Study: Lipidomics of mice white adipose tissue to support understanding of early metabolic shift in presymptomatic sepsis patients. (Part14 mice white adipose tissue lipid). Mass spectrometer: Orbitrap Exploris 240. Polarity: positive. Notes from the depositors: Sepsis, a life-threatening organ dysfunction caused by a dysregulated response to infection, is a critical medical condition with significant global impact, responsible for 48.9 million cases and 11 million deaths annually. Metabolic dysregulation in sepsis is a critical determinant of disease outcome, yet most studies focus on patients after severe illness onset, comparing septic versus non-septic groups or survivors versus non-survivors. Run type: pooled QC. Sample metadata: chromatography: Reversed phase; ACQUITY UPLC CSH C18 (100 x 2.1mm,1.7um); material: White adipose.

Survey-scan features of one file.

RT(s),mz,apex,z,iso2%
803,1159.179,7.1e5,-,-
804,799.669,3.9e6,1,-
804,1162.283,3.7e6,1,-
804,780.590,3.2e6,1,-
804,1065.133,2.6e6,1,105
804,1027.180,2.5e6,1,95
804,826.634,2.4e6,1,-
804,1180.296,1.4e6,1,-
804,1330.206,6.4e5,-,-
804,613.480,5.8e5,-,-
804,1086.251,6.8e6,1,103
804,662.572,5.5e6,-,-
804,1051.152,5.2e6,1,40
804,1050.157,4.4e6,-,-
804,1049.151,3.0e6,-,-
804,937.127,1.8e6,1,73
804,608.525,1.7e6,1,-
804,804.594,1.3e6,-,-
804,794.313,1.3e6,1,-
804,1071.219,1.2e6,-,-
804,1099.217,8.8e5,-,-
804,803.669,8.4e5,-,-
804,803.263,7.9e5,-,-
804,1008.746,7.7e5,-,-
804,1087.323,6.0e5,-,-
805,702.568,2.9e6,1,-
805,800.268,1.4e6,-,-
805,801.269,1.3e6,-,-
805,1256.281,1.2e6,-,-
805,707.523,1.1e6,-,-
805,1011.166,1.1e6,-,-
805,758.630,1.1e6,-,-
805,778.231,6.6e5,-,-
806,817.193,2.9e6,1,71
806,953.302,1.6e6,-,-
806,1150.308,1.5e6,1,-
806,1148.310,1.3e6,1,-
806,1271.241,9.8e5,1,-
806,627.536,9.4e5,1,-
806,1178.194,7.6e5,-,-
806,1102.336,7.5e5,-,-
806,645.486,6.6e5,-,-
806,1180.192,5.7e5,1,-
806,1034.380,2.7e6,1,75
806,1222.248,2.7e6,1,81
806,971.297,2.7e6,1,-
806,644.562,2.6e6,1,-
806,708.512,2.1e6,1,-
806,670.540,1.7e6,-,-
806,629.512,1.5e6,-,-
806,891.211,1.5e6,-,-
806,649.517,1.4e6,-,-
806,892.213,1.4e6,1,50
806,1210.272,1.1e6,1,-
806,1024.358,1.1e6,1,64
806,801.163,9.7e5,1,-
806,1269.238,9.7e5,-,-
806,866.663,6.0e5,-,-
808,1117.354,1.1e6,-,-
808,638.608,6.4e5,-,-
808,904.333,5.9e5,1,86
808,852.269,1.5e6,-,-
808,774.636,1.5e6,1,-
808,1344.242,9.4e5,-,-
808,832.292,6.7e5,-,-
808,1402.301,6.6e5,-,-
809,990.191,7.6e6,-,-
809,1005.166,5.7e6,1,102
809,878.159,1.8e6,-,-
809,1156.184,1.2e6,1,-
809,985.371,1.1e6,-,-
809,880.160,1.0e6,-,-
809,1181.294,7.4e5,-,-
809,626.536,7.0e5,-,-
810,989.186,5.2e6,-,-
810,1176.291,3.9e6,1,80
810,1084.344,3.3e6,1,98
810,1011.252,2.7e6,-,-
810,1010.250,2.0e6,-,-
810,1141.204,1.7e6,1,53
810,949.198,1.2e6,1,85
810,1155.184,9.7e5,-,-
810,985.103,9.7e5,-,-
810,1161.266,7.5e5,-,-
810,1025.263,7.3e5,-,-
810,1119.223,4.9e6,1,62
810,634.541,4.6e6,1,-
810,1118.222,4.2e6,-,-
810,802.249,2.4e6,1,63
810,1174.286,2.0e6,1,-
810,639.497,1.3e6,1,-
810,720.614,1.3e6,1,-
810,368.425,8.3e5,-,-
811,760.645,7.5e6,1,20
811,1059.256,5.0e6,-,-
811,658.541,2.3e6,1,-
811,1347.238,1.2e6,-,-
811,1102.192,1.1e6,-,-
811,618.547,1.0e6,-,-
811,1208.273,1.0e6,-,-
811,741.196,8.1e5,-,-
811,1282.294,5.7e5,-,-
812,862.287,7.7e6,1,66
812,999.291,5.8e6,1,61
812,725.511,4.0e6,1,-
812,624.556,3.4e6,1,-
812,746.630,3.3e6,1,-
812,732.614,3.2e6,1,18
812,1448.157,3.0e6,1,49
812,945.200,2.8e6,1,95
812,1284.276,2.8e6,1,-
812,680.480,2.5e6,1,-
812,1446.158,1.7e6,1,-
812,548.503,1.2e6,-,-
812,1104.191,1.1e6,1,-
812,1193.239,1.1e6,-,-
812,636.592,9.5e5,-,-
812,1192.240,7.5e5,-,-
812,736.608,7.4e5,-,-
812,618.581,7.2e5,-,-
812,663.495,7.2e5,-,-
812,1250.283,7.3e6,-,-
812,1386.193,2.6e6,1,-
812,931.216,2.0e6,1,-
812,652.552,2.0e6,1,-
812,678.567,1.6e6,-,-
812,1340.335,1.2e6,1,-
812,686.572,9.2e5,-,-
812,834.220,8.0e5,-,-
812,1201.180,5.9e5,-,-
813,1060.255,5.5e6,1,39
813,1443.255,1.6e6,1,-
813,760.221,1.1e6,-,-
813,752.558,8.9e5,-,-
813,1058.255,6.4e6,-,-
813,730.573,5.8e6,1,-
813,993.332,3.2e6,-,-
813,910.281,2.3e6,-,-
813,879.159,1.8e6,-,-
813,951.290,1.5e6,-,-
814,889.232,6.7e6,1,73
814,1007.344,4.2e6,-,-
814,650.572,3.4e6,-,-
814,877.160,2.1e6,-,-
815,283.030,1.6e6,-,-
816,1148.109,7.0e6,-,-
816,835.667,6.2e6,1,-
816,371.101,3.0e6,-,-
816,341.018,2.7e6,-,-
816,281.051,2.6e6,-,-
816,415.037,2.6e6,-,-
816,308.026,2.5e6,-,-
816,1160.341,2.1e6,-,-
816,344.976,1.7e6,-,-
817,1111.290,7.1e6,-,-
817,285.010,6.8e6,-,-
817,1173.339,5.6e6,-,-
817,1131.305,4.3e6,1,98
817,1370.362,4.0e6,1,-
817,429.089,3.9e6,-,-
817,286.587,3.3e6,-,-
817,286.836,2.5e6,-,-
817,225.043,2.3e6,-,-
817,445.120,2.2e6,-,-
817,287.336,2.2e6,-,-
817,227.448,2.1e6,-,-
817,227.022,1.8e6,-,-
817,1148.542,6.4e6,-,-
817,1187.353,5.8e6,-,-
817,287.086,2.5e6,-,-
817,287.076,2.3e6,-,-
818,720.613,2.1e6,-,-
819,981.334,4.5e6,1,-
819,980.333,4.3e6,-,-
819,817.192,4.3e6,-,-
819,818.192,3.7e6,1,-
819,607.470,3.1e6,-,-
819,1300.341,2.3e6,1,-
819,1024.363,1.5e6,-,-
819,984.327,1.5e6,-,-
819,551.503,4.5e6,1,-
819,1160.003,4.3e6,-,-
819,1118.225,4.2e6,1,84
819,1297.343,4.1e6,1,-
819,1140.258,3.1e6,-,-
819,1296.343,2.7e6,-,-
819,891.215,2.2e6,1,88
819,1175.282,2.1e6,-,-
819,1157.184,1.3e6,-,-
819,1159.181,9.0e5,-,-
819,238.099,8.5e5,-,-
820,722.629,5.1e6,1,-
820,678.567,4.8e6,1,-
820,1176.292,4.2e6,1,90
820,1162.280,4.1e6,1,107
820,641.512,3.7e6,1,-
820,1348.236,1.2e6,-,-
820,1102.196,9.7e5,-,-
820,381.336,9.6e5,-,-
820,777.233,8.7e5,-,-
820,657.485,7.8e5,-,-
821,671.523,6.1e6,1,-
821,692.619,2.7e6,1,-
821,687.496,2.3e6,-,-
821,1186.018,2.2e6,-,-
821,1084.343,1.5e6,1,-
821,1224.247,1.0e6,1,-
821,678.604,1.0e6,-,-
821,776.232,9.8e5,-,-
821,1239.266,8.5e5,-,-
821,1161.267,6.1e5,-,-
821,786.661,5.6e6,-,-
821,772.646,4.4e6,1,-
821,1285.273,4.4e6,1,65
821,758.630,4.3e6,1,-
821,751.527,4.2e6,1,20
821,816.648,4.2e6,1,19
821,1284.275,3.2e6,-,-
821,708.614,2.6e6,1,-
821,694.597,2.5e6,1,-
821,1268.252,1.9e6,1,76
821,1414.221,1.8e6,1,-
821,1265.345,1.1e6,1,-
821,1402.302,9.9e5,-,-
821,1266.261,8.6e5,-,-
821,709.512,8.2e5,-,-
821,584.524,8.1e5,-,-
821,850.252,8.1e5,-,-
821,1345.333,6.3e5,-,-
822,680.481,3.4e6,-,-
822,1429.239,1.8e6,1,84
822,1340.334,1.7e6,1,-
822,1267.261,1.5e6,-,-
822,800.661,1.2e6,1,-
822,1324.313,1.2e6,1,69
822,610.541,1.1e6,1,-
822,1330.076,9.2e5,-,-
822,750.559,8.7e5,-,-
822,1103.193,8.0e5,1,-
822,1354.407,7.0e5,-,-
823,577.519,7.2e6,1,-
823,595.529,4.3e6,1,-
823,842.663,3.8e6,1,-
823,313.274,3.7e6,1,-
823,654.603,2.8e6,1,-
823,1346.239,2.0e6,1,-
823,685.499,1.3e6,-,-
823,679.482,1.1e6,-,-
823,1044.221,9.9e5,1,-
823,360.363,9.6e5,-,-
823,1400.303,8.2e5,-,-
823,660.557,7.9e5,-,-
823,668.615,7.5e5,-,-
823,1428.423,7.2e5,-,-
823,746.630,2.8e6,1,-
823,1174.283,1.4e6,-,-
823,716.583,1.2e6,-,-
823,733.613,1.0e6,-,-
823,702.214,1.0e6,-,-
823,1312.254,7.4e5,-,-
823,1310.255,7.2e5,-,-
823,1404.299,6.7e5,-,-
824,662.572,7.0e6,1,-
824,1238.050,5.4e6,1,26
824,950.324,3.5e6,1,-
824,723.556,2.9e6,-,-
824,667.527,2.9e6,1,-
824,709.542,2.8e6,1,-
824,760.644,2.8e6,1,-
824,964.338,2.1e6,1,-
824,978.354,1.7e6,1,-
824,892.679,1.5e6,-,-
824,775.665,1.1e6,-,-
824,300.145,6.6e5,-,-
825,1324.172,3.4e6,1,91
825,1339.189,3.4e6,1,80
825,1338.188,2.4e6,-,-
825,866.663,2.3e6,1,-
825,1345.240,1.8e6,-,-
825,1027.280,1.6e6,1,46
825,693.561,1.6e6,-,-
825,1026.283,1.2e6,-,-
825,1117.347,1.1e6,-,-
825,1264.344,1.0e6,-,-
825,725.512,9.6e5,-,-
825,1318.074,9.1e5,1,-
825,1208.286,3.1e6,1,81
825,908.279,2.9e6,-,-
825,909.281,2.8e6,1,56
825,688.611,2.1e6,1,-
825,931.216,2.1e6,1,-
825,1206.295,1.6e6,1,-
825,1267.340,6.2e5,-,-
826,603.534,6.9e6,1,-
826,339.289,6.6e6,1,-
826,1133.274,6.5e6,-,-
826,663.454,5.6e6,1,13
826,1446.159,4.6e6,1,-
826,621.545,4.0e6,-,-
826,680.619,3.6e6,1,-
826,666.603,3.4e6,1,-
826,817.193,2.1e6,-,-
826,818.194,2.0e6,1,43
826,945.199,1.9e6,1,74
826,681.484,1.9e6,-,-
826,930.222,1.7e6,-,-
826,1141.257,1.1e6,-,-
826,1311.257,8.7e5,-,-
826,1002.287,8.3e5,-,-
826,565.567,8.0e5,-,-
826,427.284,7.8e5,-,-
826,1099.216,6.9e5,-,-
826,389.397,6.9e5,-,-
826,1255.196,6.5e5,1,-
826,1101.213,6.0e5,-,-
827,1132.273,5.7e6,-,-
827,689.512,3.1e6,1,-
827,1023.217,2.1e6,1,81
827,1268.203,2.1e6,-,-
827,705.490,1.8e6,1,-
827,1244.170,1.4e6,-,-
827,711.514,1.1e6,1,-
827,1401.304,8.8e5,-,-
827,907.246,8.7e5,-,-
827,848.271,7.5e5,-,-
827,950.284,7.3e5,-,-
827,694.635,6.9e5,-,-
827,849.272,6.9e5,-,-
827,1181.294,5.9e5,-,-
827,1462.212,9.9e5,-,-
827,1155.183,6.3e5,1,-
828,1115.320,2.2e6,-,-
828,1114.321,1.9e6,-,-
828,1088.285,8.1e5,-,-
828,652.621,6.8e5,-,-
828,1222.329,1.5e6,1,-
828,666.640,1.4e6,-,-
828,868.678,1.1e6,1,-
828,734.629,1.1e6,1,-
828,774.601,8.3e5,-,-
828,1087.282,7.1e5,-,-
828,1358.305,6.1e5,1,-
829,1204.240,4.8e6,1,101
829,723.556,3.3e6,1,-
829,627.496,2.8e6,1,-
829,774.661,2.1e6,-,-
829,739.526,1.7e6,1,-
829,594.582,1.5e6,-,-
829,1344.240,1.4e6,-,-
829,1203.227,1.3e6,-,-
829,1202.227,1.0e6,-,-
829,643.472,8.5e5,-,-
829,1197.138,8.4e5,1,94
829,576.571,8.0e5,-,-
829,697.240,7.6e5,-,-
829,1101.302,7.5e5,-,-
829,648.558,6.2e5,-,-
830,622.541,7.2e6,1,11
830,1142.221,3.5e6,1,93
830,1370.165,2.2e6,1,106
830,1108.399,2.1e6,1,98
830,697.538,2.0e6,1,-
830,1427.224,1.7e6,1,100
830,810.681,1.4e6,1,-
830,748.644,1.4e6,1,-
830,672.590,1.3e6,-,-
830,1426.227,1.1e6,-,-
830,696.239,9.2e5,-,-
830,1084.184,9.0e5,-,-
830,1463.211,7.1e5,-,-
830,1460.213,6.4e5,-,-
830,692.583,7.0e6,1,11
830,1278.223,6.2e6,1,-
830,815.699,3.8e6,1,17
830,1218.256,3.7e6,1,-
830,1259.106,3.2e6,1,52
830,650.608,2.9e6,1,-
830,842.663,2.8e6,-,-
830,1039.250,2.5e6,1,70
830,1257.106,2.3e6,1,-
830,1117.334,2.3e6,-,-
830,632.598,1.6e6,1,-
830,1245.132,1.5e6,-,-
830,1262.193,1.2e6,1,-
830,949.199,9.3e5,-,-
830,1431.232,8.3e5,-,-
830,1247.285,7.2e5,1,80
830,1083.185,6.6e5,-,-
830,638.657,6.0e5,-,-
830,1120.325,5.8e5,-,-
831,1264.206,7.0e6,-,-
831,1270.261,4.0e6,1,27
831,1158.363,2.7e6,1,-
831,789.684,2.0e6,1,-
831,1042.231,1.5e6,1,-
831,784.667,1.3e6,1,-
831,950.200,1.1e6,-,-
831,1307.257,8.8e5,1,-
831,337.274,7.4e5,-,-
831,1290.080,6.6e5,-,-
